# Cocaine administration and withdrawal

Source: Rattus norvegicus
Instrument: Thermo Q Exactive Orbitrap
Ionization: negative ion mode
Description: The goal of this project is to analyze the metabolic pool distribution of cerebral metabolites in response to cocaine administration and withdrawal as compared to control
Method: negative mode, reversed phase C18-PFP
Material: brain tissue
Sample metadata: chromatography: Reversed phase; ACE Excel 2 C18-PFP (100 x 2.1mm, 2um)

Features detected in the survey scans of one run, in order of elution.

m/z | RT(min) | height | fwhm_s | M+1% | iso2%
380.0 | 0.54 | 1.3e4 | 2 | - | -
339.1 | 0.54 | 8.8e3 | 2 | - | -
356.1 | 0.54 | 5.5e3 | 2 | - | -
340.0 | 0.55 | 1.4e4 | 2 | - | -
298.0 | 0.56 | 2.5e4 | 2 | - | -
304.1 | 0.56 | 2.1e4 | 2 | 16 | -
205.0 | 0.56 | 2.0e4 | 2 | - | -
127.0 | 0.56 | 1.1e4 | 2 | - | -
191.0 | 0.56 | 7.5e3 | 2 | 23 | -
381.1 | 0.56 | 7.0e3 | 3 | - | -
167.0 | 0.56 | 6.1e3 | 2 | - | -
579.1 | 0.57 | 1.7e4 | 3 | - | -
289.1 | 0.58 | 2.2e4 | 4 | - | -
312.9 | 0.58 | 8.0e3 | 2 | - | -
514.9 | 0.58 | 1.0e4 | 3 | - | -
528.7 | 0.59 | 3.1e4 | 2 | 6 | -
560.0 | 0.59 | 2.3e4 | 2 | - | -
282.1 | 0.59 | 2.3e4 | 6 | - | -
133.1 | 0.59 | 2.2e4 | 3 | - | -
103.1 | 0.59 | 1.9e4 | 3 | - | -
197.0 | 0.59 | 1.8e4 | 2 | - | -
153.0 | 0.59 | 1.7e4 | 2 | - | -
115.0 | 0.59 | 1.6e4 | 3 | - | -
562.5 | 0.59 | 1.5e4 | 2 | - | -
295.1 | 0.59 | 1.1e4 | 4 | - | -
601.0 | 0.59 | 9.2e3 | 2 | - | -
460.9 | 0.59 | 8.8e3 | 3 | - | -
163.0 | 0.59 | 7.7e3 | 2 | - | -
488.6 | 0.60 | 3.8e4 | 2 | - | -
161.1 | 0.60 | 2.7e4 | 2 | - | -
387.0 | 0.60 | 2.0e4 | 3 | 40 | -
130.1 | 0.60 | 1.7e4 | 2 | - | -
569.7 | 0.60 | 1.7e4 | 2 | - | -
232.1 | 0.60 | 1.6e4 | 3 | - | -
199.1 | 0.60 | 1.6e4 | 2 | - | -
317.0 | 0.60 | 1.3e4 | 2 | - | -
538.3 | 0.60 | 1.1e4 | 4 | - | -
593.7 | 0.60 | 1.1e4 | 2 | - | -
368.9 | 0.60 | 1.1e4 | 1 | - | -
231.1 | 0.60 | 8.1e3 | 2 | - | -
326.9 | 0.60 | 8.0e3 | 2 | - | -
667.7 | 0.60 | 6.1e3 | 2 | - | -
514.2 | 0.60 | 5.8e3 | 3 | - | -
175.0 | 0.60 | 3.6e4 | 2 | - | -
605.7 | 0.60 | 3.1e4 | 2 | - | -
87.0 | 0.60 | 2.9e4 | 3 | - | -
573.8 | 0.60 | 2.9e4 | 1 | - | -
290.1 | 0.60 | 2.3e4 | 2 | - | -
812.8 | 0.60 | 1.9e4 | 2 | - | -
647.8 | 0.60 | 1.6e4 | 7 | - | -
372.1 | 0.60 | 1.6e4 | 2 | - | -
648.7 | 0.60 | 1.6e4 | 2 | - | -
887.8 | 0.60 | 1.4e4 | 2 | - | -
214.2 | 0.60 | 9.4e3 | 3 | - | -
85.0 | 0.60 | 8.1e3 | 4 | - | -
156.2 | 0.60 | 6.7e3 | 2 | - | -
659.8 | 0.61 | 3.8e4 | 2 | 51 | -
617.8 | 0.61 | 3.8e4 | 1 | - | -
113.0 | 0.61 | 3.7e4 | 2 | - | -
378.9 | 0.61 | 3.4e4 | 1 | - | -
574.7 | 0.61 | 3.2e4 | 1 | - | -
941.2 | 0.61 | 3.0e4 | 2 | - | -
757.9 | 0.61 | 2.9e4 | 3 | - | -
312.0 | 0.61 | 2.5e4 | 2 | - | -
996.9 | 0.61 | 2.5e4 | 2 | - | -
616.8 | 0.61 | 2.5e4 | 1 | - | -
759.0 | 0.61 | 2.3e4 | 2 | - | -
855.7 | 0.61 | 2.1e4 | 5 | - | -
504.9 | 0.61 | 2.0e4 | 2 | - | -
451.9 | 0.61 | 1.6e4 | 2 | - | -
862.4 | 0.61 | 1.5e4 | 3 | - | -
494.9 | 0.61 | 1.5e4 | 3 | - | -
777.7 | 0.61 | 1.4e4 | 2 | - | -
917.7 | 0.61 | 1.1e4 | 2 | 80 | -
286.1 | 0.61 | 1.1e4 | 2 | - | -
721.9 | 0.61 | 1.1e4 | 2 | - | -
582.2 | 0.61 | 8.9e3 | 3 | - | -
885.9 | 0.62 | 3.5e4 | 4 | - | -
241.1 | 0.62 | 3.4e4 | 3 | - | -
604.0 | 0.62 | 3.3e4 | 2 | - | -
750.9 | 0.62 | 3.2e4 | 3 | - | -
984.8 | 0.62 | 2.9e4 | 2 | - | -
562.8 | 0.62 | 2.7e4 | 2 | - | -
463.0 | 0.62 | 2.7e4 | 5 | - | -
160.1 | 0.62 | 2.6e4 | 2 | - | -
842.9 | 0.62 | 2.4e4 | 2 | - | -
801.8 | 0.62 | 2.1e4 | 3 | - | -
111.1 | 0.62 | 1.3e4 | 2 | - | -
483.0 | 0.62 | 1.1e4 | 2 | - | -
993.8 | 0.62 | 8.9e3 | 3 | - | -
265.1 | 0.62 | 8.7e3 | 3 | - | -
772.7 | 0.62 | 6.2e3 | 2 | - | -
235.1 | 0.62 | 5.6e3 | 3 | - | -
287.1 | 0.62 | 4.0e4 | 4 | - | -
658.9 | 0.62 | 3.9e4 | 2 | - | -
976.7 | 0.62 | 3.9e4 | 4 | - | -
515.8 | 0.62 | 3.4e4 | 2 | - | -
927.9 | 0.62 | 3.4e4 | 3 | - | -
193.1 | 0.62 | 2.9e4 | 2 | - | -
971.0 | 0.62 | 2.9e4 | 2 | - | -
